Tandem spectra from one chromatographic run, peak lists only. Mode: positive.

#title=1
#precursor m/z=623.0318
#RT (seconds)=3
#Ion m/z | RA
289.9265 | 0.044
331.9398 | 0.094
351.9468 | 0.072
353.9428 | 0.046
393.9610 | 0.175
413.9677 | 0.130
415.9630 | 0.100
455.9806 | 0.158
475.9875 | 0.182
477.9827 | 0.322
540.0034 | 0.846
541.0051 | 0.119
558.0145 | 0.276
623.0315 | 1.000
END

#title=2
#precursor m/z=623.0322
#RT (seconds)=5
#Ion m/z | RA
289.9274 | 0.054
331.9385 | 0.099
351.9471 | 0.070
393.9602 | 0.186
413.9673 | 0.129
415.9641 | 0.118
455.9806 | 0.174
457.9756 | 0.048
475.9880 | 0.203
477.9836 | 0.337
540.0024 | 0.862
541.0062 | 0.105
558.0142 | 0.288
623.0320 | 1.000
END

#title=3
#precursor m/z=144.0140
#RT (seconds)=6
#Ion m/z | RA
96.9658 | 0.167
98.9591 | 0.051
111.9812 | 0.215
112.9899 | 1.000
113.9935 | 0.100
114.9871 | 0.060
125.9994 | 0.323
144.0149 | 0.259
END

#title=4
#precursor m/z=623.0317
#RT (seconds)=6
#Ion m/z | RA
289.9257 | 0.052
331.9396 | 0.076
351.9473 | 0.066
393.9610 | 0.168
413.9684 | 0.103
415.9645 | 0.113
455.9807 | 0.144
457.9768 | 0.047
475.9879 | 0.177
477.9839 | 0.304
540.0029 | 0.845
541.0054 | 0.102
558.0145 | 0.270
623.0317 | 1.000
END

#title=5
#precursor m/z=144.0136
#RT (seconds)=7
#Ion m/z | RA
96.9658 | 0.124
111.9812 | 0.276
112.9894 | 1.000
125.9994 | 0.163
127.0064 | 0.055
140.9792 | 0.045
144.0126 | 0.091
END

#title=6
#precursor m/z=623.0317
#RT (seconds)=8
#Ion m/z | RA
289.9252 | 0.049
331.9394 | 0.084
351.9462 | 0.058
393.9608 | 0.185
413.9679 | 0.100
415.9624 | 0.109
455.9806 | 0.163
457.9774 | 0.050
475.9868 | 0.183
477.9836 | 0.323
540.0031 | 0.833
541.0063 | 0.115
558.0142 | 0.267
623.0314 | 1.000
END

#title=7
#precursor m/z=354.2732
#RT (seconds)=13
#Ion m/z | RA
84.9148 | 0.219
98.9335 | 0.164
158.8965 | 0.147
176.9084 | 0.219
194.9222 | 0.329
208.9396 | 0.183
214.8923 | 0.265
222.9203 | 0.245
232.9060 | 0.314
234.9406 | 0.156
250.9182 | 1.000
264.9359 | 0.501
268.9303 | 0.151
278.9508 | 0.251
END

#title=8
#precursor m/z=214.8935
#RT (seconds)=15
#Ion m/z | RA
80.9995 | 0.261
110.0309 | 0.446
112.9900 | 0.102
120.0053 | 0.130
122.0336 | 0.338
123.0416 | 1.000
124.0476 | 0.136
139.0643 | 0.089
144.0146 | 0.272
160.0553 | 0.085
167.0611 | 0.184
168.0723 | 0.495
189.0873 | 0.082
198.0877 | 0.086
END

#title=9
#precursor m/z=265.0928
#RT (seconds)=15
#Ion m/z | RA
80.9990 | 0.369
110.0320 | 0.058
122.0338 | 0.811
123.0416 | 1.000
124.0486 | 0.227
139.0636 | 0.111
167.0628 | 0.098
174.0735 | 0.086
202.0716 | 0.048
209.1148 | 0.238
237.1121 | 0.200
239.1290 | 0.173
263.0780 | 0.049
265.0925 | 0.056
END

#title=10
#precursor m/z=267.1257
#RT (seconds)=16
#Ion m/z | RA
80.9989 | 0.384
110.0315 | 0.067
122.0337 | 0.913
123.0415 | 1.000
124.0484 | 0.253
139.0631 | 0.151
150.0327 | 0.049
167.0628 | 0.080
174.0730 | 0.064
209.1147 | 0.331
221.1152 | 0.054
237.1127 | 0.254
239.1293 | 0.272
267.1272 | 0.229
END

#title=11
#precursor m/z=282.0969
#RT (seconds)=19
#Ion m/z | RA
80.9992 | 0.042
110.0315 | 0.415
122.0337 | 0.204
123.0416 | 1.000
124.0493 | 0.569
125.0523 | 0.043
137.0473 | 0.098
144.0138 | 0.071
204.0873 | 0.054
221.1168 | 0.129
249.1138 | 0.042
253.0915 | 0.156
253.1457 | 0.074
END

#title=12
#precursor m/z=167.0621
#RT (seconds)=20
#Ion m/z | RA
80.9989 | 0.591
84.9147 | 1.000
102.9291 | 0.222
120.9426 | 0.089
122.0338 | 0.160
138.9567 | 0.068
139.0630 | 0.144
167.0630 | 0.080
END

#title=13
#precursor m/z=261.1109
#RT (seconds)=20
#Ion m/z | RA
98.9336 | 0.221
116.9481 | 0.153
122.0340 | 0.082
123.0412 | 0.132
130.9656 | 0.079
134.9606 | 0.132
148.9790 | 0.083
152.9740 | 0.111
156.9855 | 0.077
174.9986 | 0.119
193.0114 | 0.244
194.9227 | 0.072
232.0546 | 0.069
261.1118 | 1.000
END

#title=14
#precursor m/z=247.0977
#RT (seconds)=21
#Ion m/z | RA
123.0414 | 0.260
133.0404 | 0.230
134.0325 | 0.090
159.0480 | 0.084
160.0556 | 0.524
161.0404 | 0.303
174.0730 | 1.000
175.0711 | 0.117
176.0766 | 0.092
178.0693 | 0.100
202.0717 | 0.810
203.0737 | 0.123
219.1001 | 0.377
247.0985 | 0.797
END

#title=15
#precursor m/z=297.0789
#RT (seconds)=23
#Ion m/z | RA
72.9630 | 0.091
80.9989 | 0.057
84.9657 | 0.075
101.9959 | 0.388
106.0249 | 0.044
106.9579 | 1.000
108.9540 | 0.062
112.9665 | 0.078
122.0338 | 0.604
123.0400 | 0.090
130.9803 | 0.319
148.0093 | 0.470
179.9862 | 0.170
188.0900 | 0.049
END

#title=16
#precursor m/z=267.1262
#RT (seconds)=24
#Ion m/z | RA
80.9988 | 0.442
110.0318 | 0.068
122.0339 | 1.000
123.0416 | 0.785
124.0487 | 0.286
137.0481 | 0.044
139.0631 | 0.156
167.0634 | 0.044
209.1147 | 0.369
221.1175 | 0.054
237.1133 | 0.297
239.1285 | 0.299
249.1141 | 0.044
267.1267 | 0.333
END

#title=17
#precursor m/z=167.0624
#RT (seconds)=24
#Ion m/z | RA
80.9987 | 1.000
82.0054 | 0.051
84.9149 | 0.275
102.9311 | 0.080
122.0334 | 0.308
123.0422 | 0.060
139.0634 | 0.243
167.0610 | 0.160
END

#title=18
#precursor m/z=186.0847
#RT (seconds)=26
#Ion m/z | RA
82.0195 | 0.171
83.0036 | 0.032
83.0227 | 0.010
94.0225 | 0.025
100.0337 | 0.039
110.0563 | 0.019
120.0408 | 0.008
138.0567 | 0.030
150.0589 | 0.013
156.0705 | 0.009
168.0712 | 0.009
186.0847 | 1.000
END

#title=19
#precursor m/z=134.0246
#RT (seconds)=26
#Ion m/z | RA
76.9917 | 0.366
79.0082 | 1.000
80.0095 | 0.098
93.0166 | 0.063
95.0056 | 0.633
105.0042 | 0.593
106.0251 | 0.988
107.0093 | 0.249
107.0267 | 0.205
111.9799 | 0.070
118.0269 | 0.083
118.9962 | 0.048
123.0423 | 0.055
126.0002 | 0.052
END

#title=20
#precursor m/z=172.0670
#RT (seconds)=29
#Ion m/z | RA
68.0003 | 0.069
68.9848 | 0.020
80.0033 | 0.018
86.0173 | 0.016
93.0009 | 0.041
94.0090 | 0.057
104.0084 | 0.036
106.0247 | 0.014
124.0383 | 0.063
128.0125 | 0.032
136.0394 | 0.025
154.0571 | 0.018
155.0283 | 0.123
172.0672 | 1.000
END

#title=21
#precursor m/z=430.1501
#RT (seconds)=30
#Ion m/z | RA
110.0315 | 0.248
114.9824 | 0.094
122.0337 | 1.000
123.0408 | 0.379
124.0487 | 0.147
139.0629 | 0.192
167.0626 | 0.144
253.0911 | 0.512
281.0890 | 0.918
282.0914 | 0.156
314.0716 | 0.317
315.0792 | 0.769
316.0819 | 0.126
430.1497 | 0.381
END

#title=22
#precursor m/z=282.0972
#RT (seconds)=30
#Ion m/z | RA
110.0315 | 0.436
122.0337 | 0.078
123.0416 | 1.000
124.0491 | 0.600
125.0524 | 0.040
137.0472 | 0.107
144.0137 | 0.079
204.0875 | 0.068
221.1161 | 0.126
253.0915 | 0.175
END

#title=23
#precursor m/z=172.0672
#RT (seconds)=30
#Ion m/z | RA
67.9998 | 0.057
86.0149 | 0.032
93.0017 | 0.057
94.0088 | 0.049
96.0381 | 0.019
104.0092 | 0.049
106.0259 | 0.024
124.0387 | 0.039
128.0132 | 0.044
136.0419 | 0.025
144.0686 | 0.018
154.0541 | 0.021
155.0276 | 0.130
172.0671 | 1.000
END

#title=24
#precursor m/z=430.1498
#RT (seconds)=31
#Ion m/z | RA
110.0313 | 0.251
122.0336 | 0.948
123.0409 | 0.372
124.0494 | 0.179
139.0636 | 0.222
149.0488 | 0.118
167.0621 | 0.215
253.0912 | 0.672
281.0892 | 1.000
282.0917 | 0.185
314.0718 | 0.320
315.0795 | 0.902
316.0800 | 0.134
430.1502 | 0.511
END

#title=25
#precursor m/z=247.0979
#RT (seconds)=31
#Ion m/z | RA
106.0250 | 0.102
122.0334 | 0.098
123.0416 | 0.165
133.0401 | 0.196
134.0342 | 0.102
160.0553 | 0.602
161.0403 | 0.271
174.0733 | 0.967
175.0728 | 0.151
184.0586 | 0.095
202.0716 | 0.920
203.0746 | 0.096
219.1007 | 0.402
247.0981 | 1.000
END

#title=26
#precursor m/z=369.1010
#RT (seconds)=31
#Ion m/z | RA
86.9815 | 0.095
99.9976 | 0.120
107.0080 | 0.172
110.0313 | 0.093
113.9984 | 0.264
123.0418 | 0.163
124.0496 | 0.138
128.0165 | 0.677
129.0186 | 0.092
144.0148 | 0.111
160.0111 | 1.000
174.0286 | 0.466
193.0699 | 0.368
279.0988 | 0.170
END

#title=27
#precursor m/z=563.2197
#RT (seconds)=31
#Ion m/z | RA
110.0312 | 0.463
122.0343 | 0.121
123.0414 | 0.974
124.0493 | 1.000
221.1167 | 0.253
249.1130 | 0.096
253.0912 | 0.239
263.0756 | 0.241
264.0847 | 0.279
265.0923 | 0.136
281.0892 | 0.134
282.0964 | 0.117
283.1042 | 0.144
563.2201 | 0.394
END

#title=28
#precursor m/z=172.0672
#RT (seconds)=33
#Ion m/z | RA
68.0003 | 0.059
80.0038 | 0.018
86.0146 | 0.018
93.0015 | 0.177
94.0099 | 0.122
104.0087 | 0.121
106.0239 | 0.039
124.0391 | 0.055
128.0128 | 0.120
138.9825 | 0.032
145.0422 | 0.037
155.0284 | 0.363
156.0327 | 0.048
172.0671 | 1.000
END

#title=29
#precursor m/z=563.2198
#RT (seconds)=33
#Ion m/z | RA
110.0315 | 0.446
122.0333 | 0.147
123.0415 | 0.970
124.0497 | 1.000
221.1158 | 0.189
249.1142 | 0.089
253.0912 | 0.255
254.0976 | 0.102
263.0771 | 0.245
264.0843 | 0.207
265.0924 | 0.131
281.0888 | 0.150
283.1049 | 0.147
563.2211 | 0.295
END

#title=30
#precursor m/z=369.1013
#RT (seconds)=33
#Ion m/z | RA
99.9980 | 0.116
107.0092 | 0.178
113.9977 | 0.354
123.0419 | 0.150
124.0491 | 0.127
128.0162 | 0.950
136.0398 | 0.083
144.0132 | 0.133
160.0114 | 1.000
161.0135 | 0.100
174.0292 | 0.493
183.0121 | 0.083
193.0702 | 0.440
279.0972 | 0.205
END

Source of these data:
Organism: Pseudo-nitzschia multistriata
Acquired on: impact HD
Study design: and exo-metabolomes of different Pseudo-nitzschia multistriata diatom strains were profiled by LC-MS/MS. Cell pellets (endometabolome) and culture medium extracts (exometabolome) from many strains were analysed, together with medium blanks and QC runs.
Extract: methanol; C18 solid phase extraction
Material: culture supernatant (exometabolome)
Data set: Pseudo-nitzschia multistriata
